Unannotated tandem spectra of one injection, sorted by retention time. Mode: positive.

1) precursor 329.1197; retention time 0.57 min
strong (>30%): 250.939 232.928 214.918
medium (5-30%): 287.959 259.965 241.954 222.944 204.933 186.923 176.938 158.928 117.055 84.960
weak (<5%): 305.971 258.964 255.944 240.953 216.951 179.074 127.039 99.044 97.028 85.029 81.034

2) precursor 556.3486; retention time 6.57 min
strong (>30%): 538.340 521.244 521.201 230.138 191.107 189.091 184.074 177.091 165.091 163.076 161.096 159.117 155.071 149.096 145.101 137.096 135.081 133.101 131.086 123.081 121.101 119.086 109.101 109.065 107.086 105.070 95.086 95.049 93.070 81.070
medium (5-30%): 475.196 157.101 151.076 125.097 111.044 97.065

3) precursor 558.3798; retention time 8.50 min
strong (>30%): 558.384
medium (5-30%): 229.123 184.073 175.076 171.117 167.071 161.096 157.101 155.107 151.076 147.080 145.101 145.050 133.101 131.086 127.039 123.081 121.101 121.065 119.086 117.091 115.076 114.055 109.101 109.065 107.086 107.049 105.070 104.107 97.065 95.085 95.049 93.070 91.054 81.070 79.054

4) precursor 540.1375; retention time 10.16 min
strong (>30%): 211.149 209.133 197.132 195.117 185.133 183.117 181.101 173.133 173.096 171.117 169.101 167.085 159.117 157.101 155.085 147.117 145.101 143.086 141.070 133.101 131.086 129.070 125.060 121.101 119.086 117.070 109.101 107.086 105.070 97.065 95.086 95.049 93.070 91.054 81.070 79.054

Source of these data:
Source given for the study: Ocean Environmental Samples
Acquired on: Q Exactive
Sample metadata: method: Q Exactive LC-MS
Dataset: 220420 PlumesBlooms EnvMetabOrbi
Tags: Ocean
MassIVE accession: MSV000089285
